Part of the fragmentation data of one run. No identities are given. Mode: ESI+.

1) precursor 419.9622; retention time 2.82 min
124.9286|4
137.0591|10
211.0602|4
238.0836|100
239.0544|23
240.0583|41
258.0677|5

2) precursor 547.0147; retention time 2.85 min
139.0016|5
173.0027|6
191.0132|5
216.9921|28
228.0069|5
235.0026|30
239.0127|24
253.0121|5
257.0233|12
260.7999|4
264.9915|7
267.0081|22
283.0024|36
285.0190|9
292.9876|13
301.0131|17
310.9976|98
329.0082|36
336.9773|36
345.0038|4
354.9875|100
372.9982|97

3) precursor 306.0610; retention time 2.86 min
144.0808|7
150.0551|9
156.0809|2
160.0758|11
162.0914|5
172.0757|9
173.0839|4
174.0914|95
175.0633|2
188.0705|10
189.0796|2
190.0863|43
200.0706|11
216.0656|52
218.0568|2
218.0811|62
232.0614|3
234.0762|19
244.0615|2
262.0384|3
262.0710|100
306.0608|11

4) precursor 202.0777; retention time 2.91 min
86.0961|3
130.0648|89
157.0759|100
185.0714|5

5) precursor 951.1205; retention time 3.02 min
109.9110|1
202.1071|4
344.0659|4
345.0838|2
362.0766|23
403.0917|6
419.0768|2
456.1177|5
474.1293|18
492.0555|3
492.1395|100
492.2243|2
614.8835|2
660.8025|2

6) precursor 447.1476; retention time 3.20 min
209.1179|4
285.0755|28
315.1052|9
337.1436|4
447.1475|100

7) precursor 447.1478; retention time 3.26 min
102.0093|2
200.8185|2
241.0299|3
285.0749|17
315.1047|13
356.4413|2
447.1463|100

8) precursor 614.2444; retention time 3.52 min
120.0803|100
149.0590|4
166.0858|85
301.2424|4

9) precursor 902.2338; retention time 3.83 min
169.9658|5
185.9603|10
211.9769|6
215.9704|13
220.0025|13
221.9965|12
223.9764|7
244.0027|35
256.0022|7
257.0099|9
258.0182|10
262.0130|12
270.0189|27
271.9970|5
275.9932|12
287.9925|34
289.0006|5
298.0132|100
299.9919|7
328.0233|10
346.0345|76
347.0425|26

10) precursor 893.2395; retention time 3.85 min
178.8216|6
194.9764|6
225.0237|7
242.9984|10
266.9980|11
295.0284|9
307.0288|21
309.0450|19
317.0795|13
321.0082|15
323.0631|8
325.0410|10
337.0397|100
339.0191|19
351.0203|9
369.0290|33
437.0953|9
525.4730|7
543.6264|6
656.9880|6

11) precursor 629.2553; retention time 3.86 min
146.0596|6
188.0704|100
205.0972|10
309.2682|2
571.8104|3

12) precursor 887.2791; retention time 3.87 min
97.8695|4
206.0353|5
227.0203|5
463.1208|100

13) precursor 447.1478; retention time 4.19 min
112.4717|3
120.3463|3
160.5886|3
173.5027|7
208.6643|3
285.0749|17
315.1048|12
447.1463|100

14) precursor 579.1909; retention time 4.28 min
150.9648|1
255.0651|100
255.0962|3
447.1463|6
579.1887|80

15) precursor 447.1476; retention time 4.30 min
285.0754|17
315.1049|9
354.8499|3
415.9927|3
447.1466|100

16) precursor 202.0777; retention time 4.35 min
86.0959|100
119.8909|4
132.1014|20
144.8956|5

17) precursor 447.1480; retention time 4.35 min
201.0433|3
285.0754|20
315.1045|10
364.8820|3
447.1466|100

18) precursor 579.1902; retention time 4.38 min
255.0645|12
358.2516|3
447.1466|8
579.1888|100

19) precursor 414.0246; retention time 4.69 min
125.1194|6
181.0491|100
223.0521|6
244.0029|9
253.9862|7
287.9933|9
293.9827|19
306.0030|14
306.9889|11
319.9972|8
407.1389|6

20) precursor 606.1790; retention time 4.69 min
81.9906|5
178.8155|5
185.0415|17
221.0421|11
229.0231|5
246.0732|10
347.4214|5
383.0948|100
474.3614|5

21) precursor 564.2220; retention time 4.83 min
99.1359|5
120.9047|5
133.0969|7
198.0215|100
252.0678|12
270.0795|47
460.7551|7
554.8772|8

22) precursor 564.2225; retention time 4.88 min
198.0216|100
252.0684|16
270.0789|43
315.7186|5
401.8792|5

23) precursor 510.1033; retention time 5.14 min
169.9659|7
185.9609|7
197.9984|9
215.9715|19
216.0081|8
220.0029|8
221.9964|8
234.0183|9
244.0028|29
258.0184|9
270.0177|16
275.9957|8
276.0289|20
287.9959|6
288.0291|100
289.0370|9
298.0131|27
306.0391|20
318.0393|15
346.0345|34
347.0432|18
378.0588|7

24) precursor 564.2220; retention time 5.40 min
157.1249|6
198.0216|100
252.0693|10
270.0791|45
353.6807|6

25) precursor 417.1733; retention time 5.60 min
191.1046|6
237.1091|46
255.0373|6
255.0647|100
399.1629|10

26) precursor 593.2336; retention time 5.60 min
115.8415|3
146.0594|11
155.0702|9
173.9481|2
181.0498|3
188.0704|100
205.0967|8
227.0910|16
269.0812|11
296.3083|3
412.2098|2
429.0350|3

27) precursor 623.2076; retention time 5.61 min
145.0565|4
188.0700|100
205.0979|8
287.6896|4
299.0910|34
390.3949|4

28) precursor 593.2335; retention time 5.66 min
146.0597|10
155.0698|8
188.0704|100
205.0972|9
209.0815|4
224.7636|2
227.0915|15
269.0806|10
395.7828|2

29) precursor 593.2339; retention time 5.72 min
118.0652|2
146.0596|8
155.0699|9
159.0903|2
181.0491|3
188.0704|100
205.0972|8
227.0913|13
267.8612|2
269.0817|9
488.1125|2

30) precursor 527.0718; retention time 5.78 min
123.0435|10
169.9654|9
185.9597|5
188.0700|25
188.0866|4
199.9755|4
215.9710|5
251.9906|5
271.9983|6
275.9924|100
277.0003|10
287.9937|5
290.0071|6
302.0108|5
311.9933|5
349.0241|6
378.0231|16
520.7145|4

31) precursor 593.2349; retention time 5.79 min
146.0593|16
188.0702|100
205.0971|9
214.8166|5
227.0904|11
269.0805|27
354.3462|7
363.3271|6

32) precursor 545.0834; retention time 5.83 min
123.0434|27
173.9607|17
185.9614|14
190.0320|16
195.9798|6
197.9598|8
203.9712|8
215.9708|15
233.9815|12
235.9756|12
246.9921|45
258.9922|11
275.9922|100
276.0245|11
277.0017|7
294.0036|23
339.0187|7

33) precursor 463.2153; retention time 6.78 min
112.1041|3
317.1566|10
360.7425|3
463.2146|100

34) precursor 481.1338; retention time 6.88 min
80.6388|7
85.5601|6
90.1428|6
91.0184|5
148.5168|14
149.6015|6
153.0177|100
164.4906|5
173.5144|16
301.0712|21

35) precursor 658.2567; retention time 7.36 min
85.0280|2
97.0278|3
99.0436|1
127.0382|5
136.0612|26
145.0488|4
185.0824|2
202.1083|21
220.1190|100
352.1618|3
526.2159|11

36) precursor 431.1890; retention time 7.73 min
86.0962|9
201.0869|4
269.0804|100
269.1341|7
426.2604|4
431.1889|36

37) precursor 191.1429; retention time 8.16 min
85.3670|7
87.4015|7
87.7004|7
96.5039|7
107.0486|25
135.0435|100
173.5119|28

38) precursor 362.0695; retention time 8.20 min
141.1591|6
151.0387|8
206.0266|36
210.0206|6
234.0217|57
258.0237|5
276.0323|61
300.0318|29
318.0431|60
362.0689|100

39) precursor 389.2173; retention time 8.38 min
86.0959|19
149.0956|100
173.1280|34
201.1200|4

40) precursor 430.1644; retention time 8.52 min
91.9104|1
98.0595|7
160.0060|33
180.0112|3
182.0268|4
198.0218|100
210.0216|2
214.0530|6
226.0895|2
252.0690|10
270.0794|3
296.8237|1
308.9079|1
308.9517|1

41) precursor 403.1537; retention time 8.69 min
160.0060|47
180.0124|4
182.0263|4
198.0218|100
201.0532|3
214.0532|4
252.0684|4

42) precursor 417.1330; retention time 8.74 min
156.9114|2
160.0059|41
167.0700|11
180.0114|4
181.0487|3
182.0278|3
198.0217|100
198.0430|3
214.0531|6
244.9933|2
252.0691|5
255.0653|33
270.0807|4
285.0759|7

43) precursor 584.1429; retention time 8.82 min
85.0280|1
149.0055|1
153.0177|15
156.9948|1
177.0543|6
179.0703|2
208.0421|6
209.0264|11
224.0738|1
227.0371|2
252.0688|1
254.0478|100
270.0796|3
333.0420|2
359.0602|1

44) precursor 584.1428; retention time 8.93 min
142.0243|6
153.0181|11
184.0737|7
203.1621|6
209.0264|13
254.0477|100
306.8696|6
530.3986|7

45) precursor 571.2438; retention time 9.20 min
145.0604|12
177.0327|5
263.1512|17
264.1587|6
278.1208|29
296.1313|100
298.1481|16
309.0735|7
322.1472|13
349.1595|7
350.1422|9
366.8258|5
433.0901|8
553.1143|16

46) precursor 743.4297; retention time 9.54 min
167.0801|8
185.0916|29
195.0750|9
200.1024|34
202.1174|13
212.1023|52
213.0870|8
230.1141|9
266.1137|17
266.1456|8
283.1398|100
301.1507|14
311.1706|7
313.1495|19
370.1718|11
378.1751|8
379.1593|9
396.1876|91
414.1964|12
450.2317|6
467.2633|7
495.2585|8

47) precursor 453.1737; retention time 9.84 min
220.9965|7
291.1197|100
327.7539|5
397.7201|5

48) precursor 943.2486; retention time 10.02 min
153.0181|100
177.0183|9
179.0337|12
191.0340|21
195.0291|9
219.0290|23
231.0286|2
243.0288|2
249.0397|5
261.0396|12
279.0511|8
297.0620|6
315.0861|2
341.1035|26
367.0817|6
449.1253|5
493.1144|9
517.1161|10
601.1384|29
613.1374|2
625.1389|4
679.1525|3

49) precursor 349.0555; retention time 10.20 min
119.0857|5
137.0228|11
206.9929|8
219.0281|7
225.0024|15
247.0234|5
250.8947|5
253.1946|12
293.0289|100

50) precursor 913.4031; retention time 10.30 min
160.9911|4
234.1451|3
240.7804|3
249.1454|3
275.9059|3
293.1351|13
335.1398|4
353.1577|9
382.3157|4
397.1469|47
477.2471|22
539.2458|100
802.3706|4

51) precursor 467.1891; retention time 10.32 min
80.1163|5
166.1884|5
220.9948|14
255.0003|9
305.1358|100

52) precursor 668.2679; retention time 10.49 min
109.8721|1
175.0149|4
221.9231|1
229.0618|4
275.0674|26
329.1141|11
331.1299|23
347.0737|2
347.1252|100
365.8264|1
385.1766|5
403.1877|23
465.9865|1

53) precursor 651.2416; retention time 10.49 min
83.0485|2
149.0954|3
175.0148|7
187.0154|3
188.1068|2
229.0615|8
275.0674|44
329.1144|21
331.1303|18
347.0754|2
347.1252|100
385.1767|7
403.1876|11

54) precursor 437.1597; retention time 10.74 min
128.0561|2
153.0178|14
167.1563|2
171.0282|3
297.0743|3
304.3695|2
315.0515|2
321.0754|6
335.0896|4
422.1343|6
437.1588|100

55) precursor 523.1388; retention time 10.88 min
117.8993|3
269.0804|4
275.1610|4
371.0907|4
403.0814|5
523.1386|100

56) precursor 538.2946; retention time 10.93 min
168.0574|5
183.0818|22
184.0899|5
201.0714|6
201.0926|100
202.1007|6
476.2948|7

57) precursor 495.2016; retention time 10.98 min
121.1146|3
247.0726|9
255.9089|3
259.7713|3
308.0701|5
309.0750|10
377.1945|5
435.1787|15
495.2074|100

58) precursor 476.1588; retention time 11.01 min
130.1469|3
145.0476|3
154.0309|3
165.0925|3
192.0840|4
210.0944|100
228.1051|28
394.6671|4

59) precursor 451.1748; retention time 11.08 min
127.0389|4
304.7354|3
308.0683|7
321.0762|4
335.0919|4
436.1508|4
451.1754|100

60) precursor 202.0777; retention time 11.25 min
105.0689|3
113.1124|2
121.0205|3
143.0251|100
202.0778|4

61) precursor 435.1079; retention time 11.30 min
115.8876|3
139.0379|4
193.0490|4
241.0491|14
270.0522|15
280.1226|3
282.0523|12
309.0732|4
403.0806|12
410.1186|4
419.0760|5
435.1072|100

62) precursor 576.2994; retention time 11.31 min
230.8730|1
237.0819|2
241.8966|1
486.2707|1
496.2898|2
512.2812|4
514.0833|1
514.2980|6
540.2778|11
558.2880|26
576.2985|100

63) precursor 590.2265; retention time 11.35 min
85.0281|3
97.0284|2
99.0436|2
105.0180|2
109.0281|3
120.0105|2
122.0268|10
127.0389|6
145.0495|2
159.0288|4
162.0214|1
163.0750|3
165.0909|7
179.0507|1
197.0629|100
213.0220|2
219.1379|2
221.1535|5
230.0479|4
253.1255|16
269.0842|42
286.1107|46

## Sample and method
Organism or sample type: Sorghum bicolor
Acquired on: Orbitrap Fusion
Study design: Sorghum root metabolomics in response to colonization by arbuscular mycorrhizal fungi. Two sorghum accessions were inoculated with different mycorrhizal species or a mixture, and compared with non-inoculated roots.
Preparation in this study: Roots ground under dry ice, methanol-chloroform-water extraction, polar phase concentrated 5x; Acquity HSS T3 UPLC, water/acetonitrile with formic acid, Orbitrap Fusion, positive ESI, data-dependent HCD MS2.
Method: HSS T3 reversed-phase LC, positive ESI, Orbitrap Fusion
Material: root
Strain: accession PI29
Study: Sorghum Root Metabolomics
Repository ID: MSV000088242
